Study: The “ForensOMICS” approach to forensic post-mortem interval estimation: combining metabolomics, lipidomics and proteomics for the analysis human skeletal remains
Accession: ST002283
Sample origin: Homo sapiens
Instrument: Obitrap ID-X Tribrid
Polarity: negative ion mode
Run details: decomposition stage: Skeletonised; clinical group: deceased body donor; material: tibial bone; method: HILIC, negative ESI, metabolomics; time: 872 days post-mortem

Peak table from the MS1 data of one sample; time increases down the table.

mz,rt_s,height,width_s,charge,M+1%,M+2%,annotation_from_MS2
559.345,96,5.0e5,8,1,35,10,
412.121,96,4.0e5,8,-,-,-,
445.258,96,2.1e6,8,1,23,-,
499.326,98,6.6e5,7,1,33,-,
387.113,98,3.6e5,6,-,-,-,
362.968,99,2.4e6,4,1,8,-,
394.974,99,7.4e5,4,-,-,-,
441.209,99,4.3e5,3,-,-,-,
359.206,99,3.7e5,11,1,24,-,
459.219,99,3.6e5,3,1,22,-,
443.224,99,1.3e6,3,1,25,-,
445.240,99,4.2e5,2,-,-,-,
412.965,100,6.1e6,5,1,9,-,
368.975,100,2.5e6,5,1,8,-,
743.205,100,7.4e5,2,1,20,-,
369.226,100,5.7e5,6,1,17,-,
370.258,100,5.6e5,5,1,22,-,
365.208,100,5.2e5,5,1,21,81,
653.424,100,4.9e5,5,1,38,-,
375.217,100,4.3e5,7,1,28,-,
675.466,100,3.7e5,4,1,49,27,
481.315,100,3.6e5,9,-,-,-,
659.471,100,1.4e6,4,1,35,-,
637.430,100,1.0e6,7,1,46,-,
657.455,100,9.8e5,5,1,39,-,
655.440,100,8.6e5,5,1,41,-,
377.232,100,5.8e5,7,1,20,-,
661.486,100,5.8e5,3,1,37,-,
355.247,100,5.4e5,8,-,-,-,
392.227,100,4.7e5,4,-,-,-,
635.414,100,4.4e5,5,1,44,-,
673.450,100,4.3e5,4,1,47,-,
395.242,100,4.3e5,6,-,-,-,
623.414,100,3.6e5,4,1,41,-,
357.263,101,9.3e5,6,1,20,-,C20H37O5-
353.232,101,7.2e5,7,-,-,-,C20H33O5-
462.961,102,1.5e6,5,1,14,-,
359.222,102,5.8e5,14,-,-,-,
379.247,102,4.4e5,7,1,21,-,
373.203,102,3.5e5,6,-,-,-,
440.300,102,6.5e5,6,1,27,26,
381.263,102,3.6e5,7,-,-,-,
426.284,102,3.4e5,6,1,23,-,
476.977,102,3.4e5,5,-,-,-,
641.461,103,4.7e6,7,1,41,16,
639.445,103,1.3e6,9,1,41,-,
483.331,103,1.2e6,7,1,29,-,C27H47O7-
361.237,103,8.2e5,19,-,-,-,C22H33O4-
512.958,103,5.8e5,5,-,-,-,
357.207,103,4.1e5,7,1,21,-,
666.057,103,3.2e6,7,1,52,15,
355.228,103,7.7e5,5,1,24,-,
357.244,104,3.8e5,6,1,21,-,
387.273,104,1.3e6,7,1,22,-,
397.219,104,4.3e5,11,1,18,-,
399.273,104,4.0e5,8,1,34,-,
371.279,105,1.9e6,9,1,23,-,C21H39O5-
369.263,105,4.3e5,12,-,-,-,
377.193,107,4.7e5,8,1,32,-,
595.420,107,4.1e5,10,-,-,-,
567.351,107,3.7e5,10,-,-,-,
520.908,107,3.6e5,5,-,-,-,
384.934,107,5.8e5,6,-,-,-,
452.921,107,4.8e5,6,-,-,-,
465.320,107,4.4e5,20,1,31,-,
621.434,108,1.3e6,15,1,38,-,
374.253,108,5.2e5,9,-,-,-,
353.193,108,1.5e6,7,1,20,-,
597.435,108,1.1e6,20,1,38,-,
619.418,108,7.1e5,14,1,39,-,
421.180,108,5.6e5,6,1,23,-,
421.224,108,5.1e5,8,-,-,-,
405.185,108,5.0e5,6,-,-,-,
604.427,108,4.8e5,9,-,-,-,
583.171,108,3.5e5,6,-,-,-,
383.240,109,5.3e5,9,-,-,-,
447.196,109,2.0e6,7,1,22,-,
426.321,109,4.6e5,11,-,-,-,
551.357,109,4.6e5,9,-,-,-,
363.214,110,8.9e6,9,1,22,-,
379.208,110,7.3e6,8,1,21,-,
431.201,110,3.1e6,6,1,25,-,
649.378,110,1.7e6,9,1,37,13,C32H57O13-
645.433,110,1.3e6,9,-,-,-,
603.424,110,1.2e6,10,-,-,-,
515.183,110,9.1e5,6,-,-,-,
697.425,110,7.9e5,6,1,48,-,
517.199,110,7.2e5,6,1,26,-,
567.175,110,5.5e5,6,1,30,-,
395.182,110,5.5e5,8,-,-,-,
387.214,110,3.3e5,8,-,-,-,
629.438,111,2.9e6,9,1,43,-,
361.198,111,1.8e6,7,1,21,-,
499.188,111,9.6e5,6,1,25,-,
611.427,111,9.1e5,7,1,33,-,
579.425,111,8.6e5,12,1,45,-,
627.423,111,7.4e5,8,1,41,-,
429.185,111,7.0e5,6,1,19,-,
563.430,111,5.8e5,9,1,39,-,
566.449,111,4.5e5,5,-,-,-,
671.410,111,3.5e5,6,1,42,-,
765.412,111,3.3e5,6,1,51,-,
605.440,111,3.6e6,24,1,41,-,
613.443,111,2.1e6,9,1,37,-,C36H62NaO6-
624.454,111,1.8e6,23,-,-,-,
449.211,111,1.8e6,5,1,22,-,
587.430,111,1.1e6,11,-,-,-,
565.445,111,7.3e5,10,-,-,-,
583.455,111,7.3e5,11,1,45,-,
599.450,111,6.8e5,8,1,33,-,
681.430,111,6.4e5,6,1,54,-,
427.305,111,6.0e5,11,-,-,-,
373.044,111,5.5e5,8,1,37,17,
683.445,111,5.1e5,7,1,42,-,
447.175,111,3.7e5,6,1,36,-,
381.224,112,6.4e6,14,1,22,-,
365.229,112,3.8e6,14,1,17,-,
631.453,112,3.7e6,11,1,42,-,
647.449,112,2.5e6,9,1,40,-,
433.216,112,1.1e6,5,1,26,-,
699.441,112,9.3e5,8,1,46,-,
501.204,112,5.1e5,4,-,-,-,
646.436,112,5.0e5,9,-,-,-,
544.363,112,4.7e5,8,1,36,-,
643.494,112,4.4e5,14,-,-,-,
715.435,112,4.3e5,8,1,61,-,
651.478,112,4.0e5,12,1,46,-,
567.461,113,5.0e5,9,-,-,-,
570.378,114,3.2e6,8,1,43,-,
503.321,114,7.4e5,10,1,31,-,
447.062,114,3.9e5,9,1,36,-,
554.383,115,3.6e6,7,1,37,-,
517.306,115,1.6e6,6,1,40,8,
552.367,115,1.1e6,9,1,39,-,
588.433,115,4.7e5,12,-,-,-,
596.393,115,3.9e5,9,1,40,-,
444.331,115,3.9e5,11,1,28,-,
574.403,115,3.8e5,8,1,25,-,
578.383,115,3.6e5,9,1,47,-,
572.393,115,5.1e6,8,-,-,-,
386.235,115,6.6e5,7,1,20,-,
657.470,115,4.3e5,13,-,-,-,
625.466,116,6.3e6,13,1,39,-,
589.445,116,4.0e6,10,1,40,-,C36H61O6-
615.459,116,1.9e6,10,1,41,-,
622.467,116,4.7e5,16,-,-,-,
655.454,116,4.1e5,13,-,-,-,
591.461,116,7.1e6,10,1,38,-,C36H63O6-
538.388,116,1.3e6,4,1,43,-,
536.372,116,5.3e5,4,1,48,-,
573.397,117,1.9e6,9,-,-,-,
534.360,117,6.9e5,5,1,48,-,
543.321,117,4.0e5,6,-,-,-,
556.398,118,4.8e6,6,1,42,-,
540.403,118,1.1e6,5,1,48,-,
601.449,118,5.8e5,4,1,36,-,
580.398,118,4.8e5,10,1,44,-,
381.202,118,3.4e5,12,-,-,-,
395.151,118,3.3e5,9,-,-,-,
607.456,118,1.2e7,21,1,39,-,C36H63O7-
593.476,118,7.6e6,9,1,41,-,
617.475,118,2.0e6,8,1,41,-,
598.409,118,1.1e6,6,1,39,-,
548.376,118,7.7e5,5,1,41,-,
393.299,118,7.5e5,8,1,24,-,
659.486,118,7.0e5,6,1,44,-,
677.409,118,5.6e5,7,1,51,-,
467.336,118,5.3e5,16,1,39,-,
665.437,118,5.0e5,6,1,36,-,
701.456,118,4.9e5,8,1,42,-,
381.299,118,4.1e5,11,1,25,-,
429.295,118,3.9e5,6,-,-,-,
582.360,118,3.5e5,4,-,-,-,
611.486,119,1.3e7,7,1,40,-,
627.482,119,1.2e7,6,1,40,9,
649.464,119,4.4e6,6,1,42,-,
633.469,119,4.2e6,7,1,37,-,
489.276,119,3.0e6,5,1,30,4,
619.459,119,1.5e6,5,1,34,8,
645.510,119,1.3e6,8,-,-,-,
558.412,119,8.0e5,5,1,36,-,
582.414,119,7.6e5,8,1,50,-,
397.198,119,6.3e5,13,1,27,-,
717.451,119,5.6e5,5,1,40,-,
410.326,119,4.2e5,15,-,-,-,
640.475,119,3.8e5,8,-,-,-,
586.410,119,3.8e5,5,-,-,-,
653.442,119,3.6e5,7,1,43,-,
542.419,119,1.0e6,4,1,45,-,
637.500,119,5.7e5,6,1,56,-,
653.497,119,4.0e5,6,1,48,-,
971.708,119,3.5e5,5,1,58,-,
455.336,120,4.9e5,15,-,-,-,
629.516,120,4.0e5,10,1,55,-,
595.492,121,1.2e7,7,1,40,-,
362.235,121,8.1e5,5,1,22,-,
355.284,121,8.1e5,14,1,25,-,
646.513,121,6.6e5,8,-,-,-,
661.502,121,6.5e5,6,1,52,-,
603.464,121,6.1e5,6,1,44,-,
